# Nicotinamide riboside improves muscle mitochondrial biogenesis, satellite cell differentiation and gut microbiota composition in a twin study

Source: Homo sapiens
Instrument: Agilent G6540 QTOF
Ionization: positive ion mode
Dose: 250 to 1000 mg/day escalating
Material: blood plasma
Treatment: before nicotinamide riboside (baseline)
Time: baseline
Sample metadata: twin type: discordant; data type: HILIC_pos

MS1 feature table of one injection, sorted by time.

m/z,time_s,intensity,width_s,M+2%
152.117,6,5.5e2,12,-
138.101,7,4.1e2,10,-
312.160,8,6.8e2,12,-
225.126,8,4.6e2,7,-
311.188,8,4.3e2,8,-
437.374,8,3.7e2,6,-
354.337,9,6.1e2,5,-
318.025,9,5.1e2,10,-
172.134,9,4.5e2,6,-
283.173,9,4.3e2,5,-
137.071,10,5.4e2,19,-
394.315,10,3.7e2,4,-
230.176,10,6.6e2,5,-
143.154,10,5.1e2,5,-
245.197,10,4.5e2,7,-
174.128,10,3.8e2,12,-
440.376,11,7.6e2,6,-
710.205,11,5.9e2,15,-
224.128,11,4.3e2,9,-
422.351,11,4.2e2,5,-
193.157,11,3.8e2,13,-
251.184,12,8.2e2,9,-
141.102,12,5.7e2,14,-
408.332,12,4.6e2,20,-
211.146,12,4.0e2,5,-
282.281,12,8.5e2,7,-
547.397,12,4.8e2,12,-
115.087,12,4.0e2,9,-
508.545,12,3.9e2,4,-
209.163,13,7.3e2,9,-
206.191,13,6.1e2,16,-
228.133,13,4.1e2,9,-
410.352,13,4.0e2,6,-
746.563,13,3.9e2,7,-
111.091,13,7.0e2,4,-
428.384,13,6.5e2,13,-
251.155,13,5.4e2,15,-
209.130,13,4.0e2,5,-
178.123,14,4.7e2,7,-
462.321,14,4.5e2,13,-
182.985,14,4.4e2,6,-
272.257,14,4.2e2,10,-
237.233,15,9.1e2,4,-
365.347,15,7.9e2,7,-
172.094,15,6.6e2,5,-
277.198,15,5.5e2,18,-
398.372,15,5.0e2,12,-
466.376,15,4.8e2,8,-
440.384,15,4.6e2,6,-
378.323,16,8.8e2,7,-
245.193,16,6.3e2,13,-
356.076,16,5.9e2,13,-
124.039,16,4.4e2,6,-
351.329,16,7.2e2,6,-
198.186,16,4.7e2,6,-
202.179,17,5.3e2,4,-
254.147,17,5.2e2,5,-
169.133,17,4.1e2,7,-
319.284,18,7.1e2,6,-
199.181,18,5.1e2,15,-
112.039,18,5.0e2,15,-
406.203,18,4.0e2,14,-
170.128,18,5.0e2,7,-
746.558,18,3.8e2,7,-
226.179,19,1.3e3,15,-
300.201,19,8.4e2,8,-
200.166,19,5.0e2,13,-
283.173,19,4.1e2,6,-
470.369,19,3.7e2,5,-
210.159,20,6.1e2,16,-
280.240,20,5.5e2,7,-
182.136,20,4.3e2,5,-
566.570,20,4.3e2,12,-
452.353,20,4.1e2,5,-
110.060,20,4.8e2,17,-
174.125,20,4.6e2,4,-
369.345,20,4.4e2,7,-
422.352,20,4.2e2,5,-
125.071,20,4.0e2,8,-
142.123,20,3.8e2,7,-
309.298,21,7.1e2,11,-
289.293,21,6.4e2,12,-
372.272,21,6.3e2,8,-
197.128,21,5.2e2,9,-
313.328,21,4.9e2,12,-
228.231,21,4.8e2,6,-
216.195,21,4.3e2,10,-
240.196,21,3.7e2,7,-
209.165,21,7.5e2,5,-
167.117,21,4.4e2,15,-
142.097,22,5.7e2,15,-
172.098,22,5.4e2,4,-
226.120,22,5.0e2,5,-
679.508,22,4.3e2,7,-
241.168,22,3.7e2,4,-
337.322,23,7.0e2,8,-
365.345,23,6.6e2,5,-
364.308,23,5.8e2,4,-
364.143,23,5.0e2,4,-
710.210,23,4.9e2,7,-
223.987,23,3.8e2,6,-
391.285,23,1.2e3,2,-
347.316,23,6.8e2,5,-
283.175,23,4.9e2,3,-
252.207,23,4.0e2,12,-
547.396,24,4.4e2,3,-
150.075,24,3.9e2,4,-
64.016,25,8.2e2,2,-
922.785,26,2.1e3,2,-
846.754,26,2.0e3,2,-
848.769,26,1.5e3,2,-
520.408,26,1.5e3,3,-
844.738,26,1.5e3,2,-
331.215,26,1.4e3,2,-
529.426,26,1.4e3,4,-
385.349,27,1.3e3,4,-
303.232,27,1.1e3,5,-
491.372,27,2.1e3,2,-
439.376,27,1.9e3,2,-
618.479,27,1.8e3,4,-
621.516,27,1.7e3,2,-
618.335,27,1.6e3,2,-
497.423,27,1.5e3,6,-
395.215,27,1.1e3,5,-
378.324,27,9.7e2,19,-
337.143,27,9.4e2,14,-
454.372,27,9.4e2,5,-
293.211,28,1.8e3,3,-
600.318,28,1.8e3,2,-
573.331,28,1.7e3,2,-
541.451,28,1.6e3,5,-
309.206,28,1.5e3,2,-
301.219,28,1.2e3,3,-
333.207,28,1.2e3,4,-
419.233,28,1.1e3,5,-
347.220,29,1.2e3,3,-
333.299,29,1.1e3,20,-
322.285,29,9.2e2,32,-
321.242,29,2.2e3,2,-
311.223,29,2.1e3,4,-
331.131,29,2.0e3,2,-
382.210,29,1.5e3,4,-
644.495,29,1.5e3,6,-
213.149,29,1.1e3,6,-
688.520,29,1.1e3,6,-
834.433,30,1.3e3,3,-
923.012,30,1.2e3,12,-
808.396,30,1.2e3,3,-
114.055,30,1.1e3,10,-
285.299,30,1.0e3,10,-
702.534,30,8.5e2,5,-
578.282,31,2.1e3,2,-
227.169,31,2.0e3,4,-
810.410,31,2.0e3,2,-
882.435,31,1.6e3,5,-
708.347,31,1.6e3,3,-
638.335,31,1.5e3,2,-
666.338,31,1.4e3,6,-
181.133,31,1.3e3,11,-
186.149,31,1.2e3,4,-
473.362,31,1.0e3,4,-
129.103,31,8.3e2,6,-
754.385,31,2.0e3,4,-
940.472,31,2.0e3,3,-
148.112,31,1.2e3,5,-
678.332,31,1.1e3,9,-
766.386,31,1.1e3,4,-
172.133,31,9.2e2,10,-
1013.502,31,7.4e2,10,-
884.448,32,1.9e3,4,-
840.422,32,1.8e3,3,-
530.281,32,1.8e3,5,-
226.159,32,1.7e3,10,-
768.399,32,1.7e3,3,-
968.478,32,1.3e3,2,-
1200.599,32,1.2e3,4,-
1070.536,32,1.2e3,3,-
896.451,32,1.2e3,4,-
710.357,32,1.1e3,7,-
1186.586,32,1.0e3,5,-
565.567,32,8.2e2,11,-
839.417,32,8.1e2,4,-
1057.528,32,7.1e2,9,-
1198.584,32,6.9e2,2,-
732.364,32,6.7e2,4,-
796.398,32,2.1e3,4,-
898.462,32,2.1e3,4,-
178.086,32,2.1e3,2,-
364.306,32,1.9e3,4,-
475.217,32,1.8e3,2,-
691.353,32,1.6e3,3,-
489.234,32,1.2e3,3,-
571.459,32,1.0e3,10,-
824.407,32,8.8e2,5,-
1330.663,32,8.5e2,2,-
1026.512,32,8.2e2,3,-
1142.561,32,7.1e2,9,-
213.198,32,4.9e2,4,-
1028.527,33,1.7e3,3,-
408.332,33,1.6e3,4,-
1014.510,33,1.6e3,4,-
926.460,33,1.5e3,5,-
970.484,33,1.5e3,4,-
1012.495,33,1.2e3,6,-
510.255,33,9.8e2,3,-
956.481,33,9.5e2,4,-
1098.535,33,9.2e2,3,-
863.430,33,8.4e2,5,-
257.222,33,7.9e2,11,-
171.150,33,7.0e2,7,-
385.351,33,6.5e2,4,-
607.294,34,1.8e3,2,-
137.071,34,1.4e3,4,-
1144.571,34,1.3e3,4,-
1100.545,34,1.2e3,3,-
1056.523,34,1.2e3,5,-
1158.586,34,1.2e3,4,-
955.480,34,8.9e2,4,-
391.342,34,7.9e2,10,-
854.436,34,7.2e2,5,-
868.431,34,7.1e2,9,-
242.221,34,6.8e2,8,-
869.443,34,6.8e2,4,-
109.076,34,6.0e2,7,-
593.332,34,2.1e3,2,-
208.135,34,1.8e3,2,-
309.124,34,1.7e3,2,-
123.098,34,1.5e3,12,-
986.509,34,1.2e3,2,-
842.412,34,1.1e3,2,-
984.499,34,9.0e2,5,-
1288.648,34,8.3e2,4,-
372.346,34,8.0e2,4,-
183.112,34,7.9e2,4,-
601.471,34,7.1e2,7,-
1156.577,34,6.7e2,3,-
798.409,34,6.6e2,8,-
478.199,35,1.8e3,2,-
391.285,35,1.0e3,9,-
1116.576,35,8.4e2,4,-
972.479,35,8.2e2,5,-
356.193,35,8.0e2,3,-
1274.627,35,6.8e2,5,-
870.444,35,6.5e2,4,-
234.223,35,6.4e2,8,-
532.298,35,1.4e3,2,-
451.426,35,9.8e2,4,-
239.149,35,9.7e2,6,-
928.473,35,8.4e2,7,-
648.237,35,6.4e2,4,-
155.117,36,1.7e3,4,-
537.536,36,1.3e3,5,-
581.239,36,1.3e3,2,-
162.128,36,1.2e3,6,-
615.245,36,9.1e2,4,-
902.452,36,8.6e2,2,-
237.232,36,8.2e2,6,-
862.431,36,6.8e2,7,-
216.159,36,6.8e2,4,-
156.107,36,6.2e2,4,-
998.492,36,5.7e2,4,-
122.054,37,7.4e2,3,-
1000.008,37,7.0e2,3,-
1030.513,37,6.3e2,4,-
948.473,37,6.2e2,4,-
1000.498,37,5.9e2,4,-
934.474,37,5.8e2,3,-
1232.621,37,5.6e2,4,-
1188.596,37,4.2e2,4,-
1273.625,37,3.7e2,4,-
182.190,37,1.8e3,2,-
143.117,37,1.5e3,7,-
372.224,37,1.4e3,2,-
324.135,37,9.3e2,2,-
182.153,37,8.9e2,3,-
243.207,37,8.5e2,7,-
195.186,37,6.4e2,3,-
224.128,37,5.6e2,4,-
993.498,37,5.6e2,2,-
679.511,37,5.3e2,5,-
682.562,38,1.4e3,2,-
395.358,38,1.4e3,10,-
647.235,38,1.3e3,6,-
152.071,38,9.1e2,4,-
157.133,38,7.9e2,6,-
707.491,38,7.3e2,6,-
358.093,38,5.6e2,2,-
141.102,38,1.7e3,2,-
200.164,38,1.6e3,3,-
156.102,38,1.2e3,4,-
105.953,38,9.0e2,4,-
649.244,38,8.1e2,7,-
154.087,38,7.4e2,5,-
203.062,38,7.2e2,5,-
366.373,38,5.9e2,7,-
283.175,38,4.7e2,3,-
178.159,39,1.5e3,5,-
226.217,39,1.4e3,2,-
410.214,39,1.2e3,2,-
644.495,39,7.4e2,3,-
1064.537,39,7.4e2,3,-
172.170,39,6.3e2,4,-
111.055,39,5.9e2,4,-
322.286,39,5.9e2,4,-
156.138,39,5.8e2,7,-
385.349,39,4.5e2,4,-
802.532,41,1.3e3,6,-
166.063,42,1.5e3,4,-
422.327,42,1.8e3,2,-
759.479,42,1.3e3,3,-
496.338,42,8.1e2,5,-
690.541,42,7.1e2,2,-
89.060,43,1.2e3,5,-
133.085,43,6.7e2,4,-
316.211,43,2.0e3,2,-
826.596,43,2.0e3,4,-
1482.088,43,1.8e3,2,103
822.629,44,1.8e3,5,-
1549.112,44,1.7e3,4,-
1364.816,44,1.5e3,3,-
196.170,44,7.0e2,5,-
391.344,44,6.7e2,5,-
425.358,44,6.6e2,4,-
644.494,44,6.2e2,13,-
172.133,45,1.9e3,2,-
297.140,45,1.8e3,2,-
599.391,45,1.5e3,2,-
820.525,45,1.4e3,9,-
300.200,45,8.6e2,4,-
1496.074,45,7.7e2,3,-
148.112,45,7.3e2,6,-
846.539,45,5.3e2,8,-
1498.088,45,2.0e3,4,-
123.117,45,1.7e3,2,-
312.158,45,9.3e2,17,-
171.150,45,4.8e2,14,-
358.290,46,1.7e3,4,-
143.118,46,1.2e3,17,-
288.290,46,2.1e3,12,-
298.274,46,1.3e3,2,-
823.544,46,7.9e2,5,-
821.530,46,7.5e2,12,-
126.127,46,5.7e2,7,-
440.385,46,5.4e2,10,-
170.154,46,5.3e2,4,-
714.507,47,1.7e3,3,-
139.050,47,1.1e3,4,-
227.169,47,9.6e2,4,-
409.371,47,8.8e2,12,-
1474.083,47,6.3e2,7,-
803.537,47,5.7e2,2,-
825.559,47,5.5e2,4,-
752.551,48,2.0e3,4,-
749.536,48,1.4e3,4,-
272.258,48,1.4e3,2,-
199.127,48,9.8e2,13,-
332.263,48,9.7e2,4,-
109.076,48,7.6e2,7,-
690.512,48,7.4e2,4,-
214.103,48,6.4e2,5,-
234.221,48,6.2e2,8,-
257.222,48,5.7e2,10,-
298.098,48,5.2e2,3,-
532.439,48,1.4e3,18,-
226.159,48,1.4e3,42,-
722.516,48,9.2e2,6,-
350.231,48,8.9e2,5,-
791.578,48,8.7e2,5,-
333.300,48,8.6e2,17,-
363.310,48,8.6e2,36,-
816.625,48,7.5e2,4,-
181.134,48,7.3e2,18,-
340.351,48,6.9e2,18,-
628.503,48,6.7e2,6,-
186.185,48,5.8e2,4,-
688.519,48,5.7e2,9,-
195.184,48,5.5e2,7,-
515.412,49,1.6e3,18,-
633.254,49,1.5e3,7,-
483.408,49,1.5e3,46,-
266.223,49,7.9e2,20,-
127.086,49,7.9e2,9,-
239.080,49,4.4e2,4,-
308.295,49,2.0e3,20,-
132.102,49,1.5e3,36,-
110.060,49,8.6e2,2,-
470.383,49,7.8e2,5,-
226.179,49,7.8e2,5,-
716.348,49,7.6e2,4,-
229.198,49,6.7e2,22,-
396.202,49,6.5e2,8,-
682.361,50,2.0e3,4,-
364.341,50,1.9e3,15,-
490.352,50,1.8e3,5,-
164.074,50,1.4e3,5,-
778.538,50,1.2e3,4,-
336.317,50,1.1e3,9,-
243.287,50,7.6e2,20,-
58.065,50,6.3e2,5,-
128.071,50,5.4e2,9,-
